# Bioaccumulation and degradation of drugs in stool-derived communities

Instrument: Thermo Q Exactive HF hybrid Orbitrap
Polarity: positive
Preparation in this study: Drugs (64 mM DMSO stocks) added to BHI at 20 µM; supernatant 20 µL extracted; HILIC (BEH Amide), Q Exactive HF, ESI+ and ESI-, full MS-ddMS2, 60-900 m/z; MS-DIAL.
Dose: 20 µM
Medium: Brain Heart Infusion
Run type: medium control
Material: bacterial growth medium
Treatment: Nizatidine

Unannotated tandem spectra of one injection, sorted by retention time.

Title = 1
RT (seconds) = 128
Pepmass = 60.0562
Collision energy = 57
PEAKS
60.0450[18],
60.0562[100],
60.0641[18]

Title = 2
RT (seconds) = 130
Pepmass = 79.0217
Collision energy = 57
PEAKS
61.0113[23],
62.0191[7],
62.9906[4],
63.9983[100],
79.0217[93]

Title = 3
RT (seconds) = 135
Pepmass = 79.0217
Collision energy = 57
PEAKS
61.0112[23],
62.0191[7],
62.9905[4],
63.9983[100],
79.0217[91]

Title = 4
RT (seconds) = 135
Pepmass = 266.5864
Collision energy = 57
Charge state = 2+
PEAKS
58.0657[100],
70.9955[5],
72.0813[3],
98.0063[8],
112.0217[2],
116.0167[9],
129.9781[6],
155.0639[6],
158.0094[9],
232.0940[3],
274.0490[2],
429.1162[2],
475.1078[6]

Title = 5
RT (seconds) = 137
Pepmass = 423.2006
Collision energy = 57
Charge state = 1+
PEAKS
324.1314[2],
423.2006[100]

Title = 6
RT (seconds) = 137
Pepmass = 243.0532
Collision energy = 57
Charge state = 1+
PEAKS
226.9338[57],
243.0542[100]

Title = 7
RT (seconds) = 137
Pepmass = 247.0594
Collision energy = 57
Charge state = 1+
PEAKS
114.0914[57],
129.0706[34],
130.0653[67],
137.1072[49],
156.0813[100],
158.0614[33],
188.0709[39],
219.1601[46],
230.0818[52],
247.0582[76]

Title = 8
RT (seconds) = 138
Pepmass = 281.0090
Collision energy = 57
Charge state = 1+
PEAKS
70.2499[1],
70.2540[1],
112.8964[1],
214.2304[1],
281.0092[100]

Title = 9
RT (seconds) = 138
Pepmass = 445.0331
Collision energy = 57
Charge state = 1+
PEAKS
241.9981[100]

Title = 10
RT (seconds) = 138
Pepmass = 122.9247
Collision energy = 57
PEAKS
57.2843[56],
79.3073[56],
80.0499[100],
92.3806[64],
105.6071[57],
111.2397[52],
111.3878[61],
113.7433[58]

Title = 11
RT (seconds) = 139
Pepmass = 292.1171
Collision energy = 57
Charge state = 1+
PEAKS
122.9245[4],
208.0138[100],
208.0367[3],
292.1169[90]

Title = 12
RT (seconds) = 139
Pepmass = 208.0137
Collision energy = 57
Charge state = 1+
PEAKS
83.9993[2],
90.9989[2],
121.0850[4],
208.0140[100]

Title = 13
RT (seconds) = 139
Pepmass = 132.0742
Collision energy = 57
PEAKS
86.0969[100]

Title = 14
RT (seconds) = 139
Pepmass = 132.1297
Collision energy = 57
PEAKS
86.0969[100]

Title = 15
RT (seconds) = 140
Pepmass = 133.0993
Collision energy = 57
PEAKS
86.0969[25],
87.1002[100]

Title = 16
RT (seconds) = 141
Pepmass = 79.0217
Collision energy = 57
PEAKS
61.0112[24],
62.0191[8],
62.9904[4],
63.9983[100],
79.0217[92]

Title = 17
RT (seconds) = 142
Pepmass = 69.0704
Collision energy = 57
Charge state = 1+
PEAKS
53.0029[49],
53.0393[23],
67.0545[34],
69.0705[100]

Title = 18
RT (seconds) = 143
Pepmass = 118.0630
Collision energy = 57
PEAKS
58.0657[100],
59.0735[50],
118.0663[2]

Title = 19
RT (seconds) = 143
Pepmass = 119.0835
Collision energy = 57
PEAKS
58.0657[67],
59.0691[100],
59.0735[31],
60.0769[52]

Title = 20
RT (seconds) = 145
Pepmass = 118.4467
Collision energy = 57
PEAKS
58.0657[100],
59.0736[56]

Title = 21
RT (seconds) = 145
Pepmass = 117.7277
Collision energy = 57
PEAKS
58.0657[100],
59.0735[50]

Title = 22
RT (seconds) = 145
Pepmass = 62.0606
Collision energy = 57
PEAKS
62.0606[100]

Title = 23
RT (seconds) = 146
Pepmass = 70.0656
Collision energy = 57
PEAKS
68.0501[2],
70.0657[100]

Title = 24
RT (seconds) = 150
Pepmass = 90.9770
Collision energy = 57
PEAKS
59.5319[86],
65.0392[100],
65.5310[93],
85.6712[91]

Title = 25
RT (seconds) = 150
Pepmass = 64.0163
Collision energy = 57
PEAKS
50.0566[80],
50.2990[93],
51.8073[70],
52.3726[90],
52.8223[86],
53.1778[97],
55.2658[100],
56.0026[92],
56.2590[87],
57.3190[96],
57.3225[72],
59.7275[77],
62.2988[90]

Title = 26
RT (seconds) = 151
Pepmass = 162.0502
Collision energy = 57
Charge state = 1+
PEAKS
162.0181[1],
162.0503[100],
162.0807[1],
162.1126[1]

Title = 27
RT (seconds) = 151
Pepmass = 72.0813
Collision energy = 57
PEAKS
53.0392[5],
55.0548[100],
56.0501[11],
57.0579[44],
72.0813[63]

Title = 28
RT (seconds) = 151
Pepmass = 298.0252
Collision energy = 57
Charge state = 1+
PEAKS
162.0502[100]

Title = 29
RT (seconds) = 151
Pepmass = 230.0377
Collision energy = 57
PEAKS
162.0503[100]

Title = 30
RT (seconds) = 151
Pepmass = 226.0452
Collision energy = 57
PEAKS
90.9770[1],
117.9877[1],
226.0452[100]

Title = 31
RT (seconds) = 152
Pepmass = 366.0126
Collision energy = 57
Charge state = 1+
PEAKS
162.0503[100],
230.0376[5],
298.0258[11]

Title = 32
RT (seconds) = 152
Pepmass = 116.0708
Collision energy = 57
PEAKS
70.0657[100],
116.0709[14]

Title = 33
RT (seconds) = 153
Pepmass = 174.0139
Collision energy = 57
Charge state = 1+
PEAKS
66.0906[2],
70.0657[10],
112.0758[3],
114.0551[6],
174.0140[100]

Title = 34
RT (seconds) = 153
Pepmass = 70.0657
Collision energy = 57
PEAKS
68.0500[2],
70.0657[100]

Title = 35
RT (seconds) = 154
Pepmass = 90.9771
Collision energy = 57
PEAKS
65.0392[100]

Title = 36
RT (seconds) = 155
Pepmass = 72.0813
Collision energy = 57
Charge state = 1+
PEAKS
53.0392[6],
55.0548[100],
56.0501[12],
57.0579[45],
72.0813[67]

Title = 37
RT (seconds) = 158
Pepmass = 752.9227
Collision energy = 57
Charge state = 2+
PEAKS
115.0868[13],
183.1491[9],
211.1442[6],
215.1391[50],
226.1187[22],
340.1613[14],
453.2461[15],
635.3510[18],
636.3383[12],
638.3516[11],
653.3616[37],
852.4828[100],
853.4852[18],
1290.7057[10]

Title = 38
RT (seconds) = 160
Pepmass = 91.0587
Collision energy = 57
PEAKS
57.4417[23],
71.3641[27],
91.0587[100]

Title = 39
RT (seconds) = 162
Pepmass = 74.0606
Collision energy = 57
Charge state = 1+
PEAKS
56.0501[100],
57.0341[38],
74.0606[70]

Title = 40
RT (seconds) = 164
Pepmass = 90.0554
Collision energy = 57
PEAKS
57.5362[29],
57.8855[29],
59.3701[29],
70.4309[28],
70.7455[29],
71.7071[26],
90.0552[100]

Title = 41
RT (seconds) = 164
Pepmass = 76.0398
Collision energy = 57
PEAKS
56.8476[5],
58.1897[5],
62.6536[6],
67.4428[5],
76.0398[100]

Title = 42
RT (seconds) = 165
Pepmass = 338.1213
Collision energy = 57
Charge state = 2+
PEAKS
56.0502[12],
58.0657[100],
99.0559[5],
120.0811[16],
131.0640[13],
154.0561[6],
155.0640[17],
166.0864[10],
169.0435[7],
230.0779[9],
232.0947[5],
243.0865[5],
332.1212[52],
344.1211[26]

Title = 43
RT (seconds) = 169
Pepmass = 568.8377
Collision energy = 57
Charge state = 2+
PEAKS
84.0449[20],
84.0813[29],
86.0969[14],
115.0869[16],
129.1026[12],
133.0611[7],
198.1239[8],
213.0872[9],
226.1188[28],
230.1138[100],
680.3992[11],
808.4916[7],
907.5614[45],
908.5645[9]

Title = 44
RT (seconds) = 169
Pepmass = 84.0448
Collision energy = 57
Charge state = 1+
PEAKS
56.0501[58],
84.0449[100]

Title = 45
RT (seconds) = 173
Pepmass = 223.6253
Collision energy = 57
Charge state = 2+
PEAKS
56.0501[47],
61.0113[46],
70.0657[100],
74.0606[19],
84.0813[54],
104.0532[45],
129.1024[18],
130.0690[8],
130.0863[11],
147.1129[17],
175.0900[10],
199.6237[16],
244.1656[23],
315.2028[12]

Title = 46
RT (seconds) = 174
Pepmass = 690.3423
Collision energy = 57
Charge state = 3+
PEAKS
226.1189[24],
235.1194[26],
269.1068[32],
323.1714[29],
331.1614[26],
428.2141[100],
429.2170[22],
682.3509[22],
747.8721[52],
748.3732[50],
821.4056[82],
821.9064[91],
822.4042[44],
969.4692[21]

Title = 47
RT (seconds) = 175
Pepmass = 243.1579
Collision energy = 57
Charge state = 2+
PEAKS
56.0500[6],
69.0705[14],
70.0657[70],
83.0609[10],
84.0449[14],
84.0813[29],
86.0969[100],
129.1025[9],
130.0866[7],
131.1181[9],
147.1130[10],
181.0976[5],
354.2143[10],
355.1976[16]

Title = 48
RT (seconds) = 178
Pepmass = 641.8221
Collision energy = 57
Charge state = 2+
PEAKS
93.0451[16],
110.0716[96],
166.0611[11],
217.1185[38],
235.1190[20],
269.1065[35],
314.1711[100],
397.1653[15],
485.2392[15],
533.7664[13],
641.8217[80],
759.3344[10],
969.4731[60],
970.4733[13]

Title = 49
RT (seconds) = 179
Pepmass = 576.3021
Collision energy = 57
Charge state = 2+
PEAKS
83.0609[23],
84.0449[22],
93.0452[14],
110.0716[100],
155.0928[16],
217.1187[21],
235.1190[14],
249.0984[8],
266.1248[15],
314.1711[69],
419.7198[13],
468.2472[10],
576.3018[67],
838.4326[43]

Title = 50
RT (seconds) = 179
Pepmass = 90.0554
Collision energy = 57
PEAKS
60.9728[32],
62.9952[32],
71.9878[33],
72.0813[90],
90.0555[100]

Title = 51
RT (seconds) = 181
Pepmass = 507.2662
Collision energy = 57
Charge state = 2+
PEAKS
83.0608[15],
84.0451[3],
84.0813[39],
93.0452[11],
110.0716[69],
129.1025[13],
130.0865[5],
147.1126[5],
244.1660[15],
266.1608[7],
507.2661[100],
748.3694[6],
770.3638[6],
876.4606[5]

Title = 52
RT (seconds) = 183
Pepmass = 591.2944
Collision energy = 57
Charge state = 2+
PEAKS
83.0609[17],
84.0449[11],
84.0813[29],
86.0970[8],
93.0453[10],
95.0607[9],
110.0716[61],
129.1024[10],
178.1340[12],
223.1555[14],
251.1501[10],
332.1454[28],
591.2933[100],
850.4421[20]

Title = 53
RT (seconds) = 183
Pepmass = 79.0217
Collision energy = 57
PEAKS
61.0112[23],
62.0191[7],
62.9905[4],
63.9983[100],
79.0217[93]

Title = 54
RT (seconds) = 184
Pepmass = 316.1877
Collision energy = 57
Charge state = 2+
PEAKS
56.0501[9],
70.0657[31],
83.0609[21],
84.0813[23],
86.0970[4],
93.0452[14],
110.0717[100],
129.1026[12],
156.0770[26],
235.1193[4],
316.1881[22],
330.1926[3],
458.2890[4],
494.3090[8]

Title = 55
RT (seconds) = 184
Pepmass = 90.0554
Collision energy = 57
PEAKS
72.0813[57],
90.0555[100]

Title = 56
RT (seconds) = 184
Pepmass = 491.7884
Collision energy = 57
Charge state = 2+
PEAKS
70.0656[9],
83.0608[6],
84.0447[3],
84.0813[21],
85.0526[4],
86.0969[13],
100.0761[33],
110.0716[18],
129.1024[4],
176.1175[5],
197.1294[6],
425.7606[10],
483.2760[9],
491.7880[100]

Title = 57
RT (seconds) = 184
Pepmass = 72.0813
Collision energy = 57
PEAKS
53.0392[5],
55.0548[100],
56.0501[9],
57.0579[42],
72.0813[68]

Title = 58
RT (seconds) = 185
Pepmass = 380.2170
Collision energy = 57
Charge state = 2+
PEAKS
56.0501[17],
70.0656[49],
83.0608[24],
84.0448[12],
84.0812[51],
86.0967[5],
93.0452[13],
110.0716[100],
129.1027[15],
147.0763[6],
231.1239[9],
311.6857[6],
380.2164[31],
622.3660[8]

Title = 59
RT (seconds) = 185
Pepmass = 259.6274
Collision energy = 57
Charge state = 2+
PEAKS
56.0500[12],
70.0657[47],
72.0813[10],
83.0609[22],
84.0447[13],
84.0813[99],
86.0967[9],
93.0455[17],
110.0717[100],
129.1025[13],
147.1131[7],
156.0775[18],
250.6576[8],
259.6252[21]

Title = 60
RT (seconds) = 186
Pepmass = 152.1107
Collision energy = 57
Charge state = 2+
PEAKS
56.0501[9],
60.0563[14],
67.0547[7],
70.0657[83],
84.0813[100],
85.0654[6],
101.0255[5],
106.0041[5],
112.0873[7],
116.0707[10],
129.0204[10],
130.0980[5],
158.0932[4],
175.1189[23]
